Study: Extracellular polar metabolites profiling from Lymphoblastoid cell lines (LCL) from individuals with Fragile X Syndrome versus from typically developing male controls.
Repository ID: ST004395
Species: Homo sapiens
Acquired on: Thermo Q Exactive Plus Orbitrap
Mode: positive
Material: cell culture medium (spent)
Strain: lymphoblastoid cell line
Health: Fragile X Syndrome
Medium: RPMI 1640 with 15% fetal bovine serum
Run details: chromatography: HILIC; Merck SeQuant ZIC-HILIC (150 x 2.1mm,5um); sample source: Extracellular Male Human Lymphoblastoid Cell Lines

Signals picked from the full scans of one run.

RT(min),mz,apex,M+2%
6.18,250.079,5.5e4,-
6.18,75.094,4.3e4,-
6.18,150.091,3.6e4,-
6.20,157.061,1.3e5,-
6.20,186.112,7.0e4,-
6.20,216.196,4.9e4,-
6.20,164.082,4.5e4,-
6.20,113.104,4.4e4,-
6.20,342.319,4.3e4,-
6.20,184.889,4.1e4,-
6.20,263.081,4.0e4,-
6.20,550.628,3.6e4,-
6.20,126.075,3.0e4,-
6.23,158.081,8.5e4,-
6.23,169.097,7.4e4,-
6.23,157.170,6.5e4,-
6.23,285.200,4.9e4,-
6.23,118.032,4.5e4,-
6.23,212.212,4.3e4,-
6.23,200.012,3.7e4,-
6.23,108.056,3.2e4,-
6.25,178.086,2.7e5,-
6.25,124.112,9.9e4,-
6.25,169.076,5.0e4,-
6.25,214.971,4.8e4,-
6.25,115.954,4.6e4,-
6.28,224.112,1.4e5,-
6.28,120.066,9.7e4,-
6.28,163.098,9.6e4,-
6.28,144.927,9.2e4,-
6.28,170.081,9.2e4,-
6.28,87.044,9.1e4,-
6.28,180.138,6.5e4,-
6.28,129.139,6.4e4,-
6.28,137.071,5.6e4,-
6.28,105.111,4.9e4,-
6.28,134.081,4.8e4,-
6.28,182.081,4.7e4,-
6.28,155.093,4.6e4,-
6.28,242.158,4.5e4,-
6.28,192.138,3.7e4,-
6.28,120.102,3.5e4,-
6.28,163.123,3.5e4,-
6.28,188.005,2.9e4,-
6.28,159.168,2.8e4,-
6.30,230.113,2.2e5,-
6.30,146.980,2.1e5,-
6.30,150.077,1.7e5,-
6.30,168.065,9.6e4,-
6.30,168.077,7.9e4,-
6.30,138.103,6.8e4,-
6.30,217.068,5.9e4,-
6.30,295.128,5.7e4,-
6.30,138.091,5.3e4,-
6.30,169.072,4.8e4,-
6.30,183.113,4.1e4,-
6.30,186.944,4.0e4,-
6.30,113.082,4.0e4,-
6.30,188.107,3.8e4,-
6.30,96.056,3.7e4,-
6.30,240.142,3.3e4,-
6.32,153.102,1.1e5,-
6.32,519.370,8.7e4,-
6.32,205.131,8.6e4,-
6.32,246.094,8.4e4,-
6.32,116.962,5.3e4,-
6.32,165.068,5.2e4,-
6.32,122.006,4.7e4,-
6.32,186.124,4.6e4,-
6.32,194.067,4.2e4,-
6.32,227.114,3.9e4,-
6.32,184.206,3.6e4,-
6.35,115.964,2.3e5,-
6.35,188.092,5.0e4,-
6.35,227.086,4.5e4,-
6.35,133.101,3.4e4,-
6.37,261.144,1.2e5,-
6.37,152.057,1.0e5,-
6.37,226.012,8.7e4,-
6.37,166.064,7.8e4,-
6.37,179.093,5.4e4,-
6.37,98.984,4.9e4,-
6.37,136.043,4.8e4,-
6.37,188.129,3.8e4,-
6.37,154.050,3.8e4,-
6.37,289.040,3.7e4,-
6.37,121.076,3.5e4,-
6.37,138.128,2.9e4,-
6.40,267.058,2.4e5,-
6.40,111.044,5.3e4,-
6.40,153.041,4.7e4,-
6.40,154.086,4.5e4,-
6.40,237.196,4.3e4,-
6.40,168.138,4.2e4,-
6.42,74.024,3.2e5,-
6.42,197.004,6.1e4,-
6.42,113.091,3.2e4,-
6.44,71.050,7.0e4,-
6.44,88.079,4.9e4,-
6.44,186.008,4.7e4,-
6.44,280.150,4.3e4,-
6.44,216.049,3.5e4,-
6.44,218.986,3.1e4,-
6.44,201.160,2.9e4,-
6.47,158.129,3.2e5,-
6.47,162.112,1.2e5,-
6.47,220.040,7.3e4,-
6.47,74.099,6.3e4,-
6.47,88.112,6.1e4,-
6.47,154.912,4.5e4,-
6.47,156.113,4.5e4,-
6.47,203.052,3.9e4,-
6.47,326.378,3.4e4,-
6.47,164.143,2.9e4,-
6.49,127.050,3.0e5,-
6.49,178.107,9.8e4,-
6.49,141.051,8.9e4,-
6.49,216.084,5.6e4,-
6.49,198.112,4.1e4,-
6.49,170.129,4.0e4,-
6.49,200.128,3.9e4,-
6.52,116.107,3.1e5,-
6.52,162.050,2.4e5,-
6.52,175.023,2.1e5,-
6.52,284.196,2.1e5,-
6.52,117.960,9.6e4,-
6.52,112.100,9.3e4,-
6.52,273.048,6.5e4,-
6.52,104.037,5.9e4,-
6.52,114.980,4.9e4,-
6.52,85.029,4.4e4,-
6.52,99.067,4.3e4,-
6.52,685.201,2.8e4,-
6.54,122.081,3.4e5,-
6.54,256.059,1.9e5,45
6.54,136.087,1.7e5,-
6.54,198.124,1.1e5,-
6.54,112.076,9.3e4,-
6.54,405.189,8.2e4,-
6.54,118.092,7.2e4,-
6.54,151.086,6.4e4,-
6.54,417.376,6.2e4,-
6.54,180.087,5.7e4,-
6.54,124.044,5.6e4,-
6.54,226.107,5.6e4,-
6.54,260.053,5.6e4,-
6.54,217.154,5.4e4,-
6.54,160.108,4.5e4,-
6.54,342.319,4.4e4,-
6.54,127.073,4.1e4,-
6.56,159.113,1.7e5,-
6.56,124.041,1.7e5,-
6.56,222.108,1.6e5,-
6.56,137.082,1.0e5,-
6.56,221.074,9.5e4,-
6.56,320.143,8.2e4,-
6.56,110.060,8.1e4,-
6.56,315.062,6.4e4,-
6.56,186.087,5.8e4,-
6.56,160.152,4.8e4,-
6.56,319.109,4.4e4,-
6.56,108.056,2.9e4,-
6.59,267.173,1.7e5,-
6.59,291.085,1.6e5,-
6.59,313.066,1.3e5,-
6.59,298.161,9.3e4,-
6.59,231.076,8.4e4,-
6.59,293.080,8.4e4,-
6.59,114.105,7.5e4,-
6.59,245.082,6.3e4,-
6.59,163.112,6.2e4,-
6.59,150.112,5.8e4,-
6.59,180.102,4.8e4,-
6.59,212.084,4.7e4,-
6.59,684.200,4.0e4,-
6.59,271.143,3.9e4,-
6.59,163.123,3.3e4,-
6.59,119.093,3.0e4,-
6.61,118.083,1.6e5,-
6.61,202.043,8.3e4,-
6.61,616.175,7.6e4,-
6.61,159.121,3.8e4,-
6.64,163.133,6.8e4,-
6.64,146.165,5.7e4,-
6.64,109.101,5.3e4,-
6.66,140.118,1.4e5,-
6.66,155.081,1.2e5,-
6.66,160.983,9.4e4,-
6.66,130.097,6.6e4,-
6.66,192.138,5.1e4,-
6.66,107.061,4.7e4,-
6.68,101.108,2.2e5,-
6.68,277.199,9.1e4,-
6.68,166.046,7.0e4,-
6.68,142.134,3.9e4,-
6.71,157.133,3.0e5,-
6.71,157.994,7.5e4,-
6.71,149.082,7.1e4,-
6.71,98.080,6.5e4,-
6.71,251.054,6.0e4,-
